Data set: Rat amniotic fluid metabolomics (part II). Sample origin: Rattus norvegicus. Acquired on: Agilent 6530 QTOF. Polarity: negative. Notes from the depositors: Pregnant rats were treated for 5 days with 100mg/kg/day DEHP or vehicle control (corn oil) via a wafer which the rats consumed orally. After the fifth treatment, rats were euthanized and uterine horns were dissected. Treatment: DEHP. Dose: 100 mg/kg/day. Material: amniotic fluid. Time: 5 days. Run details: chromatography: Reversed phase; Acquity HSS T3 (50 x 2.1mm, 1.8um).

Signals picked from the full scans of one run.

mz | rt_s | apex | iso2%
271.837 | 1659 | 9.9e2 | -
232.912 | 1660 | 1.4e3 | -
219.836 | 1660 | 1.2e3 | -
192.927 | 1660 | 1.0e3 | -
508.873 | 1660 | 1.0e3 | -
269.842 | 1660 | 9.6e2 | -
201.880 | 1662 | 2.2e3 | -
138.896 | 1663 | 1.2e3 | -
352.917 | 1663 | 1.1e3 | -
189.916 | 1663 | 1.0e3 | -
245.894 | 1663 | 9.8e2 | -
287.834 | 1664 | 1.3e3 | -
293.782 | 1664 | 9.8e2 | -
195.847 | 1665 | 1.0e3 | -
271.836 | 1666 | 1.2e3 | -
115.954 | 1666 | 1.2e3 | -
191.861 | 1667 | 2.7e3 | -
201.886 | 1667 | 2.7e3 | -
203.885 | 1667 | 2.0e3 | -
195.812 | 1667 | 1.6e3 | -
989.648 | 1667 | 1.2e3 | -
218.957 | 1667 | 1.1e3 | -
369.239 | 1667 | 1.1e3 | -
207.922 | 1667 | 9.7e2 | -
167.836 | 1667 | 1.1e3 | -
927.678 | 1668 | 2.2e3 | -
197.809 | 1668 | 1.7e3 | -
850.668 | 1668 | 1.3e3 | -
199.802 | 1668 | 9.2e2 | -
159.947 | 1668 | 1.0e3 | -
259.871 | 1669 | 1.5e3 | -
851.664 | 1669 | 1.3e3 | -
227.201 | 1669 | 1.3e3 | -
192.927 | 1669 | 1.0e3 | -
849.662 | 1669 | 2.2e3 | -
861.700 | 1669 | 1.6e3 | -
195.850 | 1669 | 1.2e3 | -
173.928 | 1670 | 3.5e3 | -
171.138 | 1670 | 1.1e3 | -
917.650 | 1670 | 9.2e2 | -
199.849 | 1671 | 1.6e3 | -
248.968 | 1671 | 1.4e3 | -
149.993 | 1671 | 1.3e3 | -
967.003 | 1671 | 1.6e3 | -
268.858 | 1671 | 9.1e2 | -
138.894 | 1672 | 1.3e3 | -
189.913 | 1672 | 1.1e3 | -
778.567 | 1672 | 2.7e3 | 24
102.938 | 1673 | 4.2e3 | -
248.965 | 1673 | 1.2e3 | -
328.890 | 1673 | 1.0e3 | -
132.872 | 1674 | 2.0e3 | -
682.592 | 1674 | 1.2e3 | 60
203.886 | 1675 | 1.5e3 | -
164.836 | 1675 | 1.2e3 | -
130.878 | 1676 | 1.2e3 | -
195.850 | 1676 | 1.1e3 | -
287.836 | 1676 | 1.5e3 | -
169.835 | 1677 | 1.1e3 | -
215.871 | 1677 | 1.0e3 | -
219.836 | 1677 | 9.9e2 | -
754.568 | 1677 | 9.4e2 | -
209.836 | 1677 | 1.2e3 | -
199.851 | 1678 | 1.8e3 | -
225.800 | 1678 | 1.2e3 | -
149.919 | 1679 | 1.3e3 | -
222.840 | 1680 | 1.0e3 | -
174.875 | 1681 | 1.0e3 | -
246.888 | 1681 | 1.2e3 | -
291.786 | 1681 | 1.0e3 | -
132.869 | 1682 | 2.4e3 | -
232.909 | 1682 | 1.4e3 | -
189.916 | 1682 | 1.2e3 | -
190.905 | 1682 | 9.7e2 | -
195.812 | 1682 | 9.1e2 | -
268.859 | 1682 | 9.2e2 | -
232.913 | 1683 | 1.6e3 | -
260.901 | 1684 | 1.5e3 | -
269.839 | 1684 | 1.0e3 | -
222.847 | 1685 | 9.9e2 | -
796.577 | 1686 | 1.3e3 | -
248.966 | 1687 | 1.7e3 | -
120.038 | 1687 | 1.3e3 | -
298.861 | 1687 | 1.0e3 | -
219.962 | 1687 | 9.4e2 | -
149.994 | 1687 | 5.0e3 | -
805.983 | 1687 | 2.3e3 | -
244.983 | 1688 | 1.3e3 | -
289.832 | 1688 | 9.7e2 | -
599.320 | 1688 | 1.3e3 | -
219.958 | 1688 | 1.2e3 | -
190.903 | 1690 | 1.1e3 | -
780.581 | 1692 | 1.7e3 | -
219.835 | 1692 | 1.0e3 | -
149.994 | 1693 | 3.8e3 | -
171.140 | 1693 | 1.0e3 | -
284.879 | 1693 | 4.6e3 | -
766.565 | 1694 | 1.0e3 | -
201.883 | 1696 | 2.5e3 | -
417.241 | 1696 | 1.9e3 | -
232.911 | 1696 | 1.2e3 | -
192.928 | 1698 | 1.1e3 | -
246.888 | 1699 | 1.1e3 | -
197.808 | 1699 | 1.0e3 | -
259.872 | 1700 | 1.4e3 | -
190.903 | 1700 | 1.0e3 | -
189.916 | 1701 | 1.1e3 | -
222.841 | 1701 | 1.0e3 | -
482.874 | 1702 | 9.4e2 | -
115.952 | 1704 | 1.0e3 | -
440.888 | 1704 | 1.2e3 | -
174.877 | 1705 | 1.0e3 | -
346.902 | 1705 | 1.0e3 | -
232.915 | 1707 | 1.5e3 | -
259.871 | 1707 | 1.5e3 | -
805.985 | 1708 | 4.1e3 | -
246.887 | 1708 | 1.0e3 | -
304.914 | 1709 | 1.9e3 | -
287.837 | 1709 | 1.1e3 | -
149.994 | 1712 | 2.8e3 | -
508.873 | 1714 | 9.8e2 | -
174.874 | 1714 | 9.3e2 | -
201.884 | 1715 | 2.2e3 | -
245.892 | 1716 | 1.1e3 | -
269.841 | 1716 | 1.0e3 | -
298.861 | 1716 | 9.9e2 | -
304.911 | 1718 | 1.5e3 | -
192.930 | 1719 | 9.9e2 | -
102.939 | 1720 | 3.6e3 | -
287.836 | 1720 | 1.3e3 | -
246.888 | 1720 | 1.0e3 | -
138.895 | 1721 | 1.1e3 | -
149.994 | 1723 | 3.8e3 | -
203.885 | 1723 | 1.4e3 | -
189.914 | 1724 | 9.4e2 | -
180.977 | 1724 | 9.3e2 | -
248.967 | 1725 | 1.7e3 | -
984.994 | 1725 | 1.5e3 | -
260.902 | 1726 | 1.3e3 | -
155.011 | 1727 | 1.3e3 | -
61.989 | 1727 | 1.2e3 | -
197.808 | 1727 | 9.4e2 | -
237.936 | 1727 | 2.2e3 | -
247.965 | 1727 | 1.3e3 | -
233.984 | 1727 | 1.2e3 | -
102.933 | 1728 | 3.9e3 | -
805.987 | 1728 | 2.0e3 | -
216.945 | 1728 | 1.0e3 | -
222.846 | 1730 | 9.5e2 | -
304.913 | 1730 | 1.8e3 | -
278.909 | 1731 | 9.6e2 | -
137.894 | 1734 | 1.2e3 | -
245.893 | 1734 | 1.2e3 | -
246.886 | 1734 | 1.1e3 | -
165.895 | 1736 | 1.7e3 | -
102.939 | 1736 | 4.1e3 | -
138.899 | 1737 | 1.0e3 | -
352.918 | 1737 | 9.9e2 | -
249.842 | 1738 | 1.1e3 | -
268.857 | 1738 | 9.1e2 | -
102.953 | 1739 | 2.4e3 | -
102.934 | 1740 | 3.4e3 | -
231.870 | 1740 | 1.3e3 | -
256.236 | 1740 | 1.0e3 | -
346.900 | 1741 | 1.1e3 | -
189.915 | 1741 | 9.6e2 | -
269.840 | 1741 | 9.2e2 | -
248.963 | 1741 | 1.6e3 | -
278.909 | 1741 | 9.3e2 | -
260.900 | 1742 | 1.4e3 | -
180.972 | 1742 | 9.1e2 | -
300.899 | 1744 | 1.1e3 | -
138.895 | 1744 | 1.0e3 | -
285.878 | 1746 | 1.3e3 | -
369.239 | 1747 | 1.2e3 | -
222.846 | 1747 | 9.1e2 | -
201.884 | 1749 | 2.3e3 | -
174.877 | 1749 | 9.4e2 | -
102.933 | 1750 | 3.1e3 | -
102.939 | 1751 | 3.6e3 | -
184.910 | 1752 | 9.3e2 | -
249.846 | 1754 | 1.2e3 | -
199.851 | 1755 | 1.6e3 | -
248.964 | 1755 | 1.4e3 | -
298.860 | 1756 | 9.8e2 | -
684.607 | 1757 | 5.0e3 | 48
694.636 | 1757 | 4.3e3 | -
260.899 | 1757 | 1.2e3 | -
115.952 | 1757 | 9.7e2 | -
687.609 | 1758 | 1.0e3 | -
271.837 | 1759 | 9.3e2 | -
482.874 | 1759 | 1.1e3 | -
132.872 | 1761 | 2.3e3 | -
192.928 | 1762 | 1.1e3 | -
158.893 | 1763 | 1.0e3 | -
189.913 | 1764 | 9.4e2 | -
269.841 | 1764 | 9.4e2 | -
173.928 | 1765 | 2.7e3 | -
278.909 | 1766 | 1.1e3 | -
287.838 | 1766 | 9.9e2 | -
138.897 | 1768 | 9.9e2 | -
269.839 | 1768 | 9.7e2 | -
102.939 | 1769 | 3.2e3 | -
956.973 | 1770 | 1.3e3 | -
346.900 | 1770 | 9.1e2 | -
102.933 | 1772 | 3.4e3 | -
248.963 | 1772 | 1.6e3 | -
199.849 | 1772 | 1.5e3 | -
102.952 | 1773 | 2.4e3 | -
189.914 | 1773 | 9.4e2 | -
102.938 | 1775 | 3.7e3 | -
259.869 | 1775 | 1.2e3 | -
260.902 | 1775 | 1.4e3 | -
612.822 | 1776 | 9.4e2 | -
287.835 | 1777 | 1.0e3 | -
138.895 | 1779 | 1.2e3 | -
249.846 | 1779 | 1.0e3 | -
246.887 | 1780 | 9.1e2 | -
215.871 | 1780 | 1.0e3 | -
174.879 | 1781 | 1.0e3 | -
138.894 | 1783 | 1.3e3 | -
189.914 | 1785 | 1.0e3 | -
158.892 | 1786 | 1.0e3 | -
192.928 | 1786 | 1.0e3 | -
102.933 | 1788 | 3.4e3 | -
508.875 | 1789 | 9.4e2 | -
138.894 | 1791 | 1.0e3 | -
173.928 | 1792 | 2.5e3 | -
